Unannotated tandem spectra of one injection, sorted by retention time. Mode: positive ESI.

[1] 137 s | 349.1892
s [15-50%]: 221.047, 291.004, 295.175, 326.196, 331.214, 347.121
vs [above 50% of base peak]: 105.071, 132.111, 173.126, 185.076, 211.056, 269.240, 293.090, 299.085, 309.070, 311.112, 331.279, 347.145

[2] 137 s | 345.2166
m [4-15%]: 107.024, 225.131
s [15-50%]: 89.055, 163.066, 183.091, 185.091, 187.111, 201.124, 214.104, 214.123, 215.112, 246.143, 247.148, 311.130, 328.198, 329.211
vs [above 50% of base peak]: 327.213, 345.220

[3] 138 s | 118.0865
s [15-50%]: 117.098
vs [above 50% of base peak]: 118.085

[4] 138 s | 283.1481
s [15-50%]: 116.071, 132.097, 181.153, 187.108, 207.129, 242.029, 247.110, 263.208
vs [above 50% of base peak]: 97.061, 129.057, 153.132, 183.100, 185.036, 194.114, 208.104, 243.215, 243.236, 281.104

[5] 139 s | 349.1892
s [15-50%]: 165.068, 172.132, 184.077
vs [above 50% of base peak]: 199.091, 199.150, 200.089, 216.129, 229.092, 242.040, 245.209, 261.123, 267.121, 275.119, 304.140, 312.141, 327.174, 339.079, 347.254

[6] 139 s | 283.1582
vs [above 50% of base peak]: 89.042, 97.063, 103.050, 108.043, 122.110, 159.071, 188.014, 205.064, 211.100, 220.134, 225.212, 228.126, 229.982, 243.235, 265.131, 266.147, 266.188, 281.127

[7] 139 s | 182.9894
m [4-15%]: 108.037, 109.025, 141.091, 165.061, 178.979
s [15-50%]: 97.989, 141.959, 160.962
vs [above 50% of base peak]: 97.966, 159.962

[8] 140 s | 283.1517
m [4-15%]: 125.093, 151.086, 152.149, 187.103, 265.262, 267.164, 281.157, 281.204
s [15-50%]: 107.089, 111.051, 147.085, 165.172, 225.218, 238.211, 243.147, 255.083, 265.117
vs [above 50% of base peak]: 283.148

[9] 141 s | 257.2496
m [4-15%]: 99.042, 159.135, 179.104, 197.125
s [15-50%]: 97.098, 145.124, 165.092, 185.162, 200.174, 238.148, 239.163
vs [above 50% of base peak]: 257.247

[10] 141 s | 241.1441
w [below 4%]: 153.131
m [4-15%]: 86.095, 121.107, 132.089, 139.049, 173.000, 177.053, 181.132, 199.063, 223.146, 225.164
s [15-50%]: 97.109, 144.105, 223.200, 225.125
vs [above 50% of base peak]: 241.146

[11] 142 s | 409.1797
m [4-15%]: 156.066, 178.059, 205.123, 219.194, 228.129, 234.986, 235.092, 247.156, 252.159, 273.138, 277.175, 279.154, 297.147, 312.157, 325.154
s [15-50%]: 235.135, 276.143
vs [above 50% of base peak]: 409.177

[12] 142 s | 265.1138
m [4-15%]: 175.113, 217.246
s [15-50%]: 110.070, 117.072, 164.006, 170.995, 179.113, 195.072, 205.071, 216.078, 229.130, 247.154, 248.126, 249.139, 250.212, 263.132
vs [above 50% of base peak]: 214.129, 249.115

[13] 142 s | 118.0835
vs [above 50% of base peak]: 95.036

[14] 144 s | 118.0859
m [4-15%]: 117.071
s [15-50%]: 118.127
vs [above 50% of base peak]: 118.090

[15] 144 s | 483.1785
m [4-15%]: 113.066, 137.059, 167.037, 167.095, 223.095, 227.971, 265.135, 280.123, 281.128, 283.135, 300.045, 309.202, 310.123, 331.067, 463.179, 480.227
s [15-50%]: 481.243
vs [above 50% of base peak]: 483.179

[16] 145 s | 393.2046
vs [above 50% of base peak]: 118.092, 160.077, 164.011, 167.092, 177.029, 183.114, 183.137, 221.094, 242.197, 262.138, 271.105, 287.144, 312.125, 345.234, 350.176, 378.155, 391.163, 391.222

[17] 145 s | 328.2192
s [15-50%]: 95.088, 99.036, 130.145, 169.127, 183.117, 195.095, 199.131, 277.034, 304.132, 305.171, 309.163, 326.180
vs [above 50% of base peak]: 107.035, 118.076, 173.056, 182.069, 197.123, 234.077

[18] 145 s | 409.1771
s [15-50%]: 86.088, 101.074, 123.026, 130.084, 229.145, 232.086, 242.144, 263.110, 265.171, 278.151, 289.130, 292.154, 317.094, 332.176, 364.173, 371.162, 389.208
vs [above 50% of base peak]: 409.180

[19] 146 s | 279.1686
m [4-15%]: 149.054, 166.079, 211.145, 233.155
s [15-50%]: 86.083, 87.100, 97.004, 120.051, 132.092, 203.080, 232.115, 237.159, 243.152, 255.004, 261.180, 263.105
vs [above 50% of base peak]: 86.094, 120.075

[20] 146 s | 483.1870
m [4-15%]: 137.069, 146.031, 235.033, 236.093, 250.085, 259.060, 264.085, 275.076, 281.095, 297.130, 304.165, 315.122, 323.187, 325.209, 481.134, 481.201, 481.267
vs [above 50% of base peak]: 483.189

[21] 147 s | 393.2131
w [below 4%]: 267.091, 310.164, 373.083
m [4-15%]: 106.055, 149.019, 185.168, 213.146, 214.137, 220.101, 245.141, 249.191, 250.119, 278.156, 331.175, 365.214, 374.192, 391.234
vs [above 50% of base peak]: 393.219

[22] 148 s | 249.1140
s [15-50%]: 213.104
vs [above 50% of base peak]: 149.092, 158.070, 160.045, 161.079, 175.092, 181.079, 187.070, 189.089, 200.996, 206.081, 214.156, 215.103, 219.099, 231.122, 245.082, 245.964

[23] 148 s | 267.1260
m [4-15%]: 93.069, 107.057, 157.110, 159.097, 169.127, 190.075, 204.088, 209.065, 213.125, 233.225
s [15-50%]: 170.124, 187.085, 191.084, 237.227, 249.047, 249.170, 250.115
vs [above 50% of base peak]: 249.121

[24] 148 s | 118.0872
m [4-15%]: 117.060
vs [above 50% of base peak]: 118.086

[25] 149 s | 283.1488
w [below 4%]: 127.116, 141.101, 152.086, 153.098, 156.082, 157.130, 177.157, 191.035, 199.042
m [4-15%]: 99.045, 168.063, 185.158, 223.144, 259.129, 265.257, 281.133
s [15-50%]: 265.145
vs [above 50% of base peak]: 283.152

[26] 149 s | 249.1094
s [15-50%]: 144.964, 177.077, 184.086, 192.092, 235.077, 237.019
vs [above 50% of base peak]: 107.042, 129.065, 133.041, 133.965, 150.065, 175.100, 187.049, 189.109, 200.108, 204.085, 213.104, 230.091

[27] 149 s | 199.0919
m [4-15%]: 154.958, 158.000, 174.969, 181.116, 181.150
vs [above 50% of base peak]: 199.092

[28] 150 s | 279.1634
m [4-15%]: 149.135, 166.093, 205.088, 212.080, 222.129, 232.114, 239.041, 245.091, 245.121, 266.136, 267.131
s [15-50%]: 120.071, 167.088, 186.105, 199.132, 233.173, 253.010
vs [above 50% of base peak]: 86.096

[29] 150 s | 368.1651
vs [above 50% of base peak]: 95.049, 106.058, 113.063, 121.048, 174.963, 179.069, 191.184, 211.247, 227.177, 235.081, 268.126, 305.138, 315.172, 317.195, 349.165, 352.126, 361.233, 366.146

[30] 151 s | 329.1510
s [15-50%]: 131.056, 171.147, 172.161, 173.067, 187.102, 197.050, 204.098, 233.086, 234.122, 253.096, 257.122, 269.146, 275.132, 293.181, 327.100
vs [above 50% of base peak]: 107.050, 149.095, 199.148

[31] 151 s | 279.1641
w [below 4%]: 87.097, 107.043, 120.076, 125.078, 153.090, 217.985, 225.179, 234.986, 254.101
m [4-15%]: 165.083, 167.084, 232.115, 237.010, 250.069, 277.106
s [15-50%]: 86.094, 166.084
vs [above 50% of base peak]: 279.161

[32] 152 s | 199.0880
m [4-15%]: 158.013, 162.052, 177.979, 181.087
s [15-50%]: 83.043, 129.057, 138.095, 176.013
vs [above 50% of base peak]: 199.091

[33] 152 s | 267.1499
w [below 4%]: 159.081, 161.092, 177.159, 220.137, 226.097, 231.103, 250.107, 250.146, 251.155
m [4-15%]: 173.052, 189.084, 200.068, 208.095, 211.033, 222.116, 249.145
vs [above 50% of base peak]: 249.105, 267.150

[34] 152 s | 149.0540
m [4-15%]: 93.059, 103.057, 105.033, 130.053, 132.000, 139.980
s [15-50%]: 107.047, 121.062
vs [above 50% of base peak]: 149.054

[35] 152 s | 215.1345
m [4-15%]: 125.057, 154.195, 179.107, 187.110
s [15-50%]: 103.079, 105.038, 121.104, 155.111, 168.138, 173.053, 175.082, 179.069, 187.148, 197.072, 197.124, 197.149, 199.139
vs [above 50% of base peak]: 172.139

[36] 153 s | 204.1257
m [4-15%]: 121.076, 132.110, 186.121, 188.084, 200.999
s [15-50%]: 102.064, 141.102, 159.118, 204.129
vs [above 50% of base peak]: 158.124

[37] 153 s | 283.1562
s [15-50%]: 140.106, 195.134, 205.120, 281.167
vs [above 50% of base peak]: 122.031, 166.086, 168.099, 183.056, 189.095, 197.113, 199.097, 207.105, 207.217, 227.124, 243.228, 244.240, 265.141, 281.139

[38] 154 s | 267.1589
w [below 4%]: 176.065, 224.135, 265.155
m [4-15%]: 83.022, 141.039, 153.068, 167.070, 169.092, 170.074, 171.116, 187.067, 191.099, 204.074, 207.102, 208.094, 250.107
s [15-50%]: 249.150
vs [above 50% of base peak]: 249.109

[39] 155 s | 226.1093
s [15-50%]: 159.079, 159.959, 174.134, 208.135
vs [above 50% of base peak]: 90.975, 91.032, 113.019, 133.098, 145.923, 147.115, 149.092, 153.105, 156.132, 165.120, 167.061, 173.117, 204.957, 224.100

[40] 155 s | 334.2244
m [4-15%]: 100.109, 125.096, 141.053, 149.062, 171.128, 173.128, 188.078, 191.113, 192.113, 201.120, 216.128, 231.038, 267.158, 289.163, 306.113, 332.087
vs [above 50% of base peak]: 215.127, 334.221

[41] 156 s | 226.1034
m [4-15%]: 95.085
s [15-50%]: 99.048, 144.960, 185.104, 209.157
vs [above 50% of base peak]: 109.094, 128.085, 153.080, 153.098, 167.061, 177.071, 184.982, 191.141, 207.134

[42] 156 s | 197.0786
vs [above 50% of base peak]: 82.073, 133.023, 179.063

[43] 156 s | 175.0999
m [4-15%]: 83.077, 116.988, 133.940
s [15-50%]: 106.998, 111.077, 111.090, 129.051, 158.069, 159.076
vs [above 50% of base peak]: 157.086, 175.103

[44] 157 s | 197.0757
w [below 4%]: 193.849
m [4-15%]: 137.092, 149.948
s [15-50%]: 118.062, 160.086
vs [above 50% of base peak]: 197.076

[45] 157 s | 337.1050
s [15-50%]: 139.052, 183.135, 246.995, 279.135, 291.180, 293.178, 295.022, 300.200, 301.083, 331.201, 335.134
vs [above 50% of base peak]: 95.088, 165.039, 167.031, 171.110, 215.119, 321.161, 335.238

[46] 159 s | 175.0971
m [4-15%]: 112.085, 125.002, 129.089, 142.078
s [15-50%]: 111.075
vs [above 50% of base peak]: 157.088

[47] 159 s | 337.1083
s [15-50%]: 86.097, 93.073, 99.016, 101.040, 120.077, 159.067, 180.076, 181.115, 217.054, 231.094, 239.118, 253.983, 294.179, 296.101, 305.143, 319.121
vs [above 50% of base peak]: 197.092, 335.175

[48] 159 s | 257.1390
s [15-50%]: 93.066, 105.066, 129.063, 164.143, 167.062, 181.083, 233.211, 238.218, 239.090, 241.101, 241.140, 242.080, 255.128
vs [above 50% of base peak]: 129.089, 130.048, 156.076, 220.208, 240.120

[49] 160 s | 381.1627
s [15-50%]: 93.072, 95.060, 167.068, 178.120, 197.079, 207.108, 261.042, 281.155, 283.153, 305.142, 315.163, 320.199, 338.174, 347.212, 363.183, 364.241, 365.050
vs [above 50% of base peak]: 139.056

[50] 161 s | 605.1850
vs [above 50% of base peak]: 148.074, 159.080, 180.036, 187.070, 231.087, 237.058, 254.116, 255.108, 279.102, 291.120, 320.179, 389.098, 389.127, 431.149, 431.187, 555.177, 585.323, 587.238

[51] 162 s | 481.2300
m [4-15%]: 147.030, 169.126, 184.062, 212.123, 242.103, 265.119, 267.142, 287.162, 339.076, 412.841, 457.736
s [15-50%]: 121.075, 129.084, 130.080, 165.061, 309.113, 479.200
vs [above 50% of base peak]: 481.229

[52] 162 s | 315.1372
m [4-15%]: 93.065, 105.026, 151.065, 188.065, 199.052, 213.061, 313.155
s [15-50%]: 145.060, 183.099, 185.117, 216.077, 225.078, 253.107, 256.131, 280.122
vs [above 50% of base peak]: 149.052, 211.063, 279.118

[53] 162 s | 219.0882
s [15-50%]: 160.066, 171.048, 175.064, 183.074, 187.084, 189.098, 201.131
vs [above 50% of base peak]: 129.056, 130.062, 131.070, 159.071, 161.042, 170.043, 173.065, 174.039, 189.058, 201.084, 201.105

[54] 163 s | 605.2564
vs [above 50% of base peak]: 189.039, 221.085, 251.076, 257.153, 265.102, 298.208, 315.093, 337.074, 344.181, 373.088, 397.140, 423.104, 462.210, 509.228, 570.336, 572.108, 590.260, 603.212

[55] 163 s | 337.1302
s [15-50%]: 131.944, 143.105, 156.121, 156.146, 165.081, 170.974, 171.130, 175.086, 179.057, 199.103, 215.086, 216.104, 219.052, 265.161, 321.122, 335.120, 335.150
vs [above 50% of base peak]: 337.126

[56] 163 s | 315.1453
m [4-15%]: 161.082
s [15-50%]: 123.066, 130.063, 167.090, 187.079, 199.055, 205.086, 211.050, 212.060, 225.101, 241.062, 250.170, 253.135, 269.147, 280.117, 297.122, 297.184
vs [above 50% of base peak]: 279.109

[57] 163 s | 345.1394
s [15-50%]: 100.039, 133.049, 175.065, 197.116, 212.124, 215.057, 227.139, 227.155, 244.115, 283.139, 296.089, 309.076, 326.062
vs [above 50% of base peak]: 163.065, 181.046, 182.039, 211.064, 213.144

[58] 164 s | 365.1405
s [15-50%]: 120.084, 149.048, 175.110, 176.107, 201.113, 207.105, 235.106, 247.157, 248.152, 283.111, 355.095
vs [above 50% of base peak]: 167.069, 170.059, 173.128, 234.122, 247.135, 341.179, 363.174

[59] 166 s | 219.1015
m [4-15%]: 120.083, 147.078, 154.989, 156.090, 159.997, 173.134, 174.056, 175.072, 184.100, 190.095, 200.077, 201.087, 201.107
s [15-50%]: 189.091
vs [above 50% of base peak]: 219.099

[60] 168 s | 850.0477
m [4-15%]: 221.016, 236.956, 254.938, 274.977, 299.919, 311.127, 315.091, 505.132, 519.145, 543.978, 655.955, 656.247, 676.974, 693.967
s [15-50%]: 675.991, 809.001, 850.041
vs [above 50% of base peak]: 807.994

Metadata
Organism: Homo sapiens
MS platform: maXis
Preparation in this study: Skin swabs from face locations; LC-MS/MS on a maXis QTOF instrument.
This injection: time: end of washout, week 4; material: facial skin swab; treatment: no cleanser (washout, water only)
Title: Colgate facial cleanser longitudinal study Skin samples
